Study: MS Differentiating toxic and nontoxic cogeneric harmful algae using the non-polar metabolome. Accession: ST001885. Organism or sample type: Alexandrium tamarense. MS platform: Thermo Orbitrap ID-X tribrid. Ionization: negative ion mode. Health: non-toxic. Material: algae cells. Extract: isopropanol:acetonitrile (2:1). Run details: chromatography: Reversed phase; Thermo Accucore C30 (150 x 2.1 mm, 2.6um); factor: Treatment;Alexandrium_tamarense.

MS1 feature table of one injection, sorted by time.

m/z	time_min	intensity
527.448	6.77	8.5e4
969.536	6.77	7.9e4
545.043	6.77	7.6e4
1101.759	6.78	2.6e5
1359.879	6.78	1.2e5
1543.386	6.79	4.0e5
1227.809	6.79	1.4e5
1059.820	6.80	2.5e5
1487.941	6.80	7.5e4
1161.739	6.81	1.3e5
915.469	6.81	7.8e4
431.014	6.82	7.2e4
803.677	6.83	2.7e5
955.740	6.83	1.8e5
925.570	6.83	1.2e5
595.021	6.83	8.6e4
1219.765	6.83	7.2e4
399.009	6.83	7.1e4
1020.608	6.84	2.8e5
1005.756	6.84	2.5e5
1012.574	6.84	2.1e5
1157.752	6.84	2.1e5
1056.773	6.84	1.3e5
1261.737	6.84	1.3e5
1723.305	6.84	1.1e5
173.435	6.84	9.3e4
467.448	6.84	8.8e4
523.511	6.84	8.6e4
641.536	6.84	7.7e4
293.176	6.85	3.5e5
1093.718	6.85	2.5e5
231.932	6.85	2.0e5
1292.067	6.85	1.5e5
1266.068	6.85	1.4e5
1349.826	6.85	1.3e5
977.710	6.85	1.1e5
481.463	6.85	1.0e5
495.479	6.85	9.5e4
697.048	6.85	9.2e4
1183.768	6.86	2.7e5
753.530	6.86	1.0e5
509.495	6.86	1.0e5
481.013	6.86	8.1e4
613.012	6.86	7.6e4
551.542	6.86	7.3e4
609.557	6.86	7.2e4
607.578	6.87	3.1e5
1617.406	6.87	2.9e5
1119.735	6.87	1.3e5
341.145	6.87	1.3e5
1130.788	6.87	1.2e5
295.001	6.87	8.1e4
1335.879	6.87	4.0e5
747.045	6.87	8.9e4
170.833	6.87	8.4e4
563.015	6.87	8.0e4
1222.858	6.88	1.4e5
917.652	6.88	1.2e5
904.411	6.88	1.1e5
1129.760	6.88	1.0e5
1195.765	6.88	7.6e4
952.738	6.88	7.1e4
1011.571	6.89	4.2e5
953.529	6.89	2.7e5
1089.482	6.89	2.0e5
813.480	6.89	2.0e5
983.540	6.89	1.8e5
1106.789	6.89	1.7e5
975.533	6.89	1.1e5
1204.813	6.89	7.9e4
978.754	6.90	1.1e5
879.709	6.90	9.7e4
351.008	6.90	7.8e4
679.057	6.90	7.4e4
1029.729	6.90	7.3e4
331.002	6.90	7.2e4
1027.725	6.91	9.5e4
1145.750	6.91	8.7e4
1210.858	6.92	3.9e5
1091.480	6.92	2.3e5
369.035	6.92	8.5e4
1103.778	6.92	8.0e4
1229.825	6.92	7.3e4
905.724	6.93	1.0e5
728.641	6.93	8.8e4
401.005	6.93	8.3e4
565.047	6.93	8.2e4
1012.761	6.93	7.3e4
213.015	6.93	7.3e4
1691.425	6.94	1.6e5
1205.824	6.94	1.2e5
797.383	6.94	8.4e4
351.008	6.94	8.3e4
869.559	6.94	7.2e4
1222.909	6.95	2.7e5
1073.836	6.95	1.6e5
505.011	6.95	1.3e5
159.975	6.95	1.2e5
479.091	6.95	1.1e5
593.082	6.95	1.1e5
